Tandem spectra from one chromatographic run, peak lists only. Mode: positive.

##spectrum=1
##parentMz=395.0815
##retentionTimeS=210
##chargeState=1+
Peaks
pic 59.0500 / 0.07
pic 133.0649 / 1.00
pic 134.0692 / 0.08
pic 141.9305 / 0.05
pic 206.0432 / 0.05
pic 208.1270 / 0.07
pic 210.1433 / 0.24
pic 282.0685 / 0.41
pic 286.0678 / 0.10
pic 296.0524 / 0.11
pic 298.0675 / 0.12
pic 300.0461 / 0.06
pic 314.0643 / 0.23
pic 328.0435 / 0.06
pic 328.0797 / 0.26
pic 354.0603 / 0.07
pic 372.0646 / 0.96
pic 373.0738 / 0.22
END

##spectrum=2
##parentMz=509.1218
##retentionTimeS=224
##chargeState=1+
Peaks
pic 89.0606 / 0.05
pic 97.0656 / 0.05
pic 121.1012 / 0.32
pic 145.1025 / 0.04
pic 184.0760 / 0.15
pic 199.1149 / 0.31
pic 213.1658 / 0.06
pic 214.1726 / 0.04
pic 214.9665 / 0.05
pic 228.1909 / 0.05
pic 242.9315 / 0.04
pic 255.1769 / 0.07
pic 270.1970 / 1.00
pic 271.1785 / 0.06
pic 271.2055 / 0.22
pic 347.1319 / 0.03
pic 444.1509 / 0.05
pic 445.1506 / 0.04
END

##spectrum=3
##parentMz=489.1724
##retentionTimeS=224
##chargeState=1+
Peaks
pic 56.9655 / 0.05
pic 99.9879 / 0.03
pic 154.9337 / 0.05
pic 172.9452 / 0.24
pic 190.9530 / 0.25
pic 195.9619 / 0.11
pic 213.9722 / 0.12
pic 253.1977 / 0.04
pic 327.1685 / 0.14
pic 345.1802 / 0.11
pic 346.1814 / 0.03
pic 363.1878 / 0.06
pic 407.1194 / 0.21
pic 425.1311 / 0.37
pic 426.1410 / 0.05
pic 443.1413 / 1.00
pic 444.1446 / 0.28
pic 445.1448 / 0.04
END

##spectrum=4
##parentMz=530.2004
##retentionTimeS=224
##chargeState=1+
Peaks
pic 56.9652 / 0.04
pic 154.9320 / 0.12
pic 172.9427 / 0.42
pic 190.9532 / 0.33
pic 195.9588 / 0.31
pic 213.9691 / 0.23
pic 327.1626 / 0.07
pic 345.1729 / 0.09
pic 363.1841 / 0.09
pic 407.1191 / 0.16
pic 408.1212 / 0.04
pic 425.1305 / 0.35
pic 426.1339 / 0.11
pic 443.1409 / 1.00
pic 444.1440 / 0.27
pic 445.1423 / 0.06
pic 466.1575 / 0.05
pic 484.1675 / 0.04
END

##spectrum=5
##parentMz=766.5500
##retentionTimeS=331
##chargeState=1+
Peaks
pic 57.0702 / 0.01
pic 60.0811 / 0.02
pic 67.0545 / 0.01
pic 81.0699 / 0.02
pic 86.0963 / 0.16
pic 95.0854 / 0.02
pic 104.1068 / 0.01
pic 109.1010 / 0.01
pic 124.9998 / 0.05
pic 146.9817 / 0.11
pic 184.0733 / 1.00
pic 185.0768 / 0.04
pic 583.4691 / 0.02
END

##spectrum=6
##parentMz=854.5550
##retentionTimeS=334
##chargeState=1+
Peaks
pic 58.0660 / 0.01
pic 59.0737 / 0.02
pic 60.0811 / 0.03
pic 71.0737 / 0.01
pic 81.0707 / 0.02
pic 86.0964 / 0.24
pic 91.0544 / 0.01
pic 95.0862 / 0.02
pic 104.1078 / 0.02
pic 124.9998 / 0.05
pic 146.9817 / 0.19
pic 184.0733 / 1.00
pic 185.0770 / 0.06
pic 222.0887 / 0.04
pic 671.4980 / 0.03
pic 672.5162 / 0.02
pic 673.5281 / 0.01
END

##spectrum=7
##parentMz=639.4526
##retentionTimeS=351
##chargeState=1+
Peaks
pic 53.0328 / 0.02
pic 57.0705 / 0.03
pic 58.0098 / 0.02
pic 60.0669 / 0.02
pic 63.0642 / 0.03
pic 71.0865 / 0.02
pic 81.0704 / 0.03
pic 95.0855 / 0.03
pic 157.1234 / 0.03
pic 183.9497 / 0.03
pic 184.0746 / 0.03
pic 359.2159 / 0.63
pic 360.2235 / 0.13
pic 361.2321 / 0.73
pic 362.2411 / 0.15
pic 621.4532 / 0.05
pic 639.4551 / 1.00
END

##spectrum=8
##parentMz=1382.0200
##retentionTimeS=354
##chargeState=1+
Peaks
pic 57.0706 / 0.02
pic 67.0549 / 0.04
pic 71.0733 / 0.03
pic 71.0861 / 0.04
pic 86.0964 / 0.55
pic 87.9547 / 0.03
pic 93.0706 / 0.03
pic 95.0862 / 0.05
pic 109.1020 / 0.03
pic 133.1019 / 0.03
pic 146.9817 / 1.00
pic 184.0734 / 0.46
pic 185.0783 / 0.04
pic 621.4991 / 0.16
pic 622.4918 / 0.04
pic 804.5624 / 0.05
pic 834.6021 / 0.03
pic 917.3641 / 0.03
END

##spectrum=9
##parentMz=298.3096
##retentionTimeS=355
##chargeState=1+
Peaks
pic 55.0550 / 0.25
pic 57.0703 / 0.91
pic 67.0545 / 0.46
pic 69.0701 / 0.80
pic 71.0857 / 0.98
pic 81.0707 / 0.92
pic 83.0856 / 0.75
pic 85.1019 / 0.25
pic 95.0854 / 1.00
pic 97.1010 / 0.75
pic 109.1011 / 0.48
pic 111.1167 / 0.36
pic 123.1166 / 0.33
pic 133.1026 / 0.24
pic 141.1290 / 0.24
pic 155.1432 / 0.36
pic 245.2257 / 0.36
pic 263.2371 / 0.31
END

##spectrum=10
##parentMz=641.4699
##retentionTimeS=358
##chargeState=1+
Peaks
pic 325.2167 / 0.03
pic 359.2215 / 0.02
pic 361.1689 / 0.03
pic 361.2319 / 1.00
pic 362.2354 / 0.22
pic 363.2426 / 0.02
pic 641.4709 / 0.20
END

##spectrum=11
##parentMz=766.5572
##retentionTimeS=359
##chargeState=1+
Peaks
pic 60.0816 / 0.03
pic 67.0548 / 0.01
pic 71.0861 / 0.01
pic 81.0707 / 0.02
pic 86.0964 / 0.18
pic 95.0864 / 0.02
pic 124.9998 / 0.06
pic 146.9818 / 0.18
pic 184.0508 / 0.03
pic 184.0733 / 1.00
pic 185.0768 / 0.05
pic 264.2710 / 0.01
pic 583.4818 / 0.03
pic 707.4715 / 0.02
END

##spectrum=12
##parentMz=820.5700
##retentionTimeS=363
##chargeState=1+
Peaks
pic 60.0815 / 0.02
pic 86.0963 / 0.26
pic 125.0014 / 0.05
pic 146.9817 / 0.10
pic 162.9576 / 0.06
pic 184.0733 / 1.00
pic 185.0793 / 0.06
pic 639.5120 / 0.01
END

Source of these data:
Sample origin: Homo sapiens
Mass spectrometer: Q Exactive
Preparation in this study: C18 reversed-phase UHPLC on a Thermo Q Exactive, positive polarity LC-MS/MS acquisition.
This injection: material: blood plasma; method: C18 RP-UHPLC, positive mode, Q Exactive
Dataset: ONR HumanStudy
